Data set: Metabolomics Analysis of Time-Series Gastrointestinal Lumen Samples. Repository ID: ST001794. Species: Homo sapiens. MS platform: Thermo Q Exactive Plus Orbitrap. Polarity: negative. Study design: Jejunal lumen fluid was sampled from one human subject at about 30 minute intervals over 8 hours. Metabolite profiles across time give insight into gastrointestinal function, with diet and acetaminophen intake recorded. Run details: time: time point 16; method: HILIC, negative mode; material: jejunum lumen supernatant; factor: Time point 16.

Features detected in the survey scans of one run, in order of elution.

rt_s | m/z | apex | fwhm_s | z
512 | 132.8663 | 2.0e5 | 6 | -
512 | 372.1876 | 8.0e4 | 3 | 1
512 | 281.0869 | 4.6e5 | 3 | 1
512 | 337.0767 | 7.8e4 | 3 | -
513 | 323.1116 | 1.9e5 | 3 | 1
513 | 229.0456 | 1.2e5 | 3 | 1
513 | 355.1224 | 7.5e4 | 3 | -
513 | 267.0978 | 1.1e5 | 3 | 1
513 | 387.1133 | 2.2e5 | 6 | 1
513 | 134.8635 | 1.4e5 | 95 | -
514 | 61.9868 | 9.2e4 | 2 | -
515 | 253.0796 | 1.5e5 | 3 | 1
515 | 116.0701 | 1.2e5 | 2 | -
515 | 213.0867 | 2.7e5 | 3 | 1
515 | 290.0872 | 3.0e5 | 6 | 1
515 | 115.9191 | 1.2e5 | 3 | -
516 | 385.0977 | 3.1e5 | 3 | 1
516 | 243.0976 | 1.9e5 | 3 | 1
516 | 556.3449 | 1.1e5 | 3 | 1
516 | 375.0686 | 2.6e5 | 9 | 1
516 | 339.0921 | 1.7e5 | 4 | 1
517 | 277.0686 | 2.3e5 | 3 | 1
517 | 241.0919 | 2.2e5 | 3 | 1
517 | 133.0490 | 7.9e4 | 41 | -
517 | 75.0072 | 1.1e5 | 6 | -
517 | 359.1562 | 2.7e5 | 3 | 1
517 | 340.1269 | 1.3e5 | 3 | 1
517 | 118.0494 | 7.6e4 | 5 | -
518 | 132.8663 | 2.0e5 | 6 | -
518 | 61.9868 | 1.0e5 | 6 | -
518 | 115.9191 | 1.3e5 | 1 | -
519 | 116.9269 | 2.2e5 | 4 | -
519 | 115.9191 | 1.2e5 | 1 | -
519 | 391.1002 | 8.3e4 | 3 | 1
519 | 643.3409 | 2.0e5 | 2 | 1
519 | 375.1874 | 1.4e5 | 2 | 1
520 | 676.2935 | 1.3e5 | 3 | 1
520 | 373.1717 | 2.0e5 | 4 | 1
520 | 288.1192 | 1.0e5 | 3 | 1
521 | 300.0716 | 1.6e5 | 3 | 1
521 | 75.0072 | 1.1e5 | 3 | -
521 | 306.0821 | 5.6e5 | 3 | 1
521 | 265.0933 | 3.7e5 | 3 | 1
521 | 229.0820 | 2.3e5 | 3 | 1
521 | 232.0250 | 1.4e5 | 3 | 1
521 | 172.0875 | 1.4e5 | 3 | 1
521 | 245.0421 | 1.5e5 | 3 | -
522 | 146.0636 | 2.4e5 | 1 | -
522 | 75.0072 | 1.2e5 | 1 | -
522 | 127.0497 | 2.7e5 | 1 | -
522 | 115.9191 | 1.1e5 | 14 | -
522 | 213.0481 | 3.5e5 | 5 | -
522 | 116.9269 | 2.2e5 | 3 | -
522 | 346.1609 | 1.5e5 | 3 | 1
522 | 242.1137 | 9.0e4 | 10 | -
522 | 149.0440 | 2.8e5 | 4 | -
522 | 230.1136 | 2.6e5 | 2 | 1
522 | 302.1001 | 2.4e5 | 3 | 1
522 | 374.1557 | 1.1e5 | 3 | 1
522 | 203.0193 | 1.0e5 | 5 | -
522 | 360.1402 | 1.0e5 | 3 | 1
523 | 313.1121 | 3.4e5 | 3 | 1
523 | 100.9320 | 2.6e5 | 16 | -
523 | 128.0337 | 2.0e5 | 3 | 1
523 | 361.1719 | 1.9e5 | 3 | 1
523 | 331.9943 | 1.3e5 | 4 | 1
523 | 332.1453 | 1.1e5 | 6 | 1
523 | 61.9868 | 1.0e5 | 4 | -
523 | 127.0497 | 5.1e5 | 2 | 1
523 | 318.1432 | 4.3e5 | 3 | 1
523 | 543.2770 | 4.1e5 | 3 | 1
523 | 237.0605 | 3.5e5 | 3 | 1
523 | 285.9890 | 1.5e5 | 5 | -
523 | 75.0072 | 1.1e5 | 5 | -
523 | 146.0575 | 9.5e4 | 4 | -
523 | 337.0259 | 9.1e4 | 4 | -
523 | 132.0811 | 8.5e4 | 2 | -
523 | 296.1614 | 7.5e4 | 3 | -
524 | 149.0855 | 6.1e5 | 3 | -
524 | 89.0228 | 2.7e5 | 1 | -
524 | 131.0748 | 1.6e5 | 3 | -
524 | 245.0328 | 8.1e4 | 2 | -
524 | 318.1299 | 7.4e4 | 2 | -
524 | 201.0868 | 5.2e5 | 4 | 1
524 | 323.1746 | 1.3e5 | 3 | -
524 | 291.0204 | 8.4e4 | 3 | -
524 | 149.0440 | 3.2e5 | 2 | -
525 | 218.0795 | 2.4e5 | 4 | 1
525 | 460.2036 | 1.6e5 | 3 | 1
525 | 369.1026 | 1.1e5 | 3 | 1
525 | 236.0766 | 1.1e5 | 7 | 1
525 | 260.1243 | 9.7e4 | 5 | -
525 | 357.1769 | 4.3e5 | 3 | 1
525 | 132.8663 | 1.9e5 | 1 | -
525 | 395.1559 | 1.6e5 | 3 | 1
526 | 294.1087 | 4.1e5 | 3 | 1
526 | 149.0440 | 3.8e5 | 2 | -
526 | 437.1664 | 3.5e5 | 3 | 1
526 | 444.2087 | 1.4e5 | 3 | 1
527 | 89.0228 | 3.2e5 | 8 | -
527 | 272.0856 | 8.9e4 | 3 | -
527 | 106.0463 | 1.4e5 | 1 | -
527 | 275.1046 | 1.2e5 | 3 | -
527 | 61.9868 | 1.0e5 | 10 | -
527 | 75.0294 | 2.5e5 | 2 | -
527 | 132.8663 | 1.9e5 | 3 | -
527 | 243.0976 | 1.2e5 | 6 | 1
528 | 237.0606 | 5.7e5 | 2 | 1
528 | 149.0440 | 5.2e5 | 2 | -
528 | 116.9269 | 2.5e5 | 8 | -
528 | 244.9623 | 2.4e5 | 3 | 1
528 | 74.0232 | 1.7e5 | 3 | -
528 | 231.0588 | 1.6e5 | 3 | -
528 | 228.0979 | 1.5e5 | 6 | -
528 | 234.0776 | 4.7e5 | 3 | 1
528 | 237.0964 | 3.5e5 | 3 | 1
528 | 247.9812 | 3.5e5 | 3 | -
528 | 330.1296 | 2.9e5 | 4 | 1
528 | 379.1001 | 1.5e5 | 3 | 1
528 | 446.1877 | 1.2e5 | 2 | 1
528 | 418.1932 | 1.1e5 | 3 | -
528 | 423.1508 | 1.1e5 | 3 | 1
528 | 390.8691 | 1.0e5 | 28 | 1
529 | 377.0844 | 2.4e5 | 6 | -
529 | 332.1455 | 1.7e5 | 3 | 1
529 | 216.0978 | 1.6e5 | 2 | -
529 | 335.0480 | 1.0e5 | 5 | -
529 | 165.0114 | 8.7e4 | 4 | -
529 | 254.9807 | 3.4e5 | 2 | -
529 | 175.0401 | 2.6e5 | 5 | -
529 | 196.9748 | 1.4e5 | 6 | -
529 | 172.0213 | 1.4e5 | 5 | -
529 | 346.1608 | 1.3e5 | 3 | -
530 | 290.1348 | 5.4e5 | 3 | 1
530 | 288.1192 | 3.9e5 | 4 | 1
530 | 267.1454 | 2.5e5 | 3 | 1
530 | 112.9840 | 4.8e5 | 11 | -
530 | 387.1874 | 3.0e5 | 3 | 1
530 | 302.1348 | 1.4e5 | 9 | -
530 | 235.0748 | 9.0e4 | 4 | -
531 | 113.0340 | 2.1e5 | 2 | -
531 | 199.0323 | 1.5e5 | 2 | -
531 | 575.2304 | 8.5e4 | 3 | 1
532 | 273.1196 | 2.7e5 | 3 | 1
532 | 460.2036 | 2.3e5 | 3 | 1
532 | 114.0181 | 1.0e5 | 4 | -
532 | 132.0480 | 8.6e4 | 4 | -
532 | 148.0569 | 2.5e5 | 1 | -
532 | 492.2296 | 1.9e5 | 3 | 1
532 | 317.1243 | 1.1e5 | 4 | 1
532 | 105.0733 | 4.1e5 | 2 | 1
532 | 133.0650 | 1.5e5 | 2 | -
533 | 491.1796 | 2.6e5 | 3 | 1
533 | 323.1301 | 2.5e5 | 3 | 1
533 | 102.0544 | 2.4e5 | 2 | -
533 | 107.0858 | 2.2e5 | 3 | -
533 | 289.9918 | 1.8e5 | 5 | 1
533 | 258.1814 | 1.5e5 | 4 | 1
533 | 503.1584 | 1.5e5 | 4 | 1
533 | 493.1923 | 1.4e5 | 3 | 1
533 | 132.0588 | 1.1e5 | 3 | -
533 | 292.0044 | 9.0e4 | 5 | -
533 | 105.0733 | 5.7e5 | 2 | 1
533 | 148.0569 | 5.2e5 | 2 | 1
533 | 131.0525 | 4.0e5 | 3 | -
533 | 321.1175 | 2.6e5 | 3 | 1
533 | 320.1113 | 1.1e5 | 3 | -
533 | 488.1607 | 9.2e4 | 3 | 1
534 | 128.0337 | 3.0e5 | 3 | 1
534 | 130.0463 | 2.1e5 | 3 | -
534 | 318.0987 | 2.1e5 | 3 | 1
534 | 323.0973 | 1.9e5 | 13 | 1
534 | 175.0234 | 1.8e5 | 20 | 1
534 | 519.2404 | 8.9e4 | 3 | 1
534 | 286.9729 | 7.9e4 | 4 | -
535 | 112.9840 | 3.8e5 | 2 | -
535 | 132.8663 | 1.9e5 | 7 | -
535 | 65.0130 | 1.3e5 | 46 | -
535 | 89.0228 | 3.0e5 | 4 | -
536 | 502.2142 | 1.2e5 | 4 | 1
536 | 547.2355 | 4.0e5 | 3 | 1
537 | 112.9840 | 5.3e5 | 2 | -
537 | 145.0603 | 2.0e5 | 4 | 1
537 | 269.9941 | 9.6e4 | 3 | -
537 | 174.0870 | 3.4e5 | 3 | 1
537 | 131.0810 | 1.8e5 | 3 | -
537 | 243.0588 | 1.4e5 | 3 | -
537 | 227.1138 | 1.2e5 | 4 | -
538 | 132.8662 | 2.0e5 | 3 | -
538 | 100.9320 | 2.0e5 | 8 | -
538 | 290.1348 | 1.8e5 | 3 | 1
538 | 61.9868 | 1.1e5 | 4 | -
538 | 281.0869 | 8.2e4 | 27 | -
538 | 214.0473 | 1.2e5 | 3 | -
539 | 116.9269 | 2.2e5 | 19 | -
539 | 487.1015 | 1.9e5 | 2 | 1
539 | 373.1716 | 8.4e4 | 3 | -
539 | 307.0662 | 1.6e5 | 3 | 1
539 | 133.0127 | 8.9e4 | 11 | -
540 | 270.0699 | 8.7e4 | 3 | -
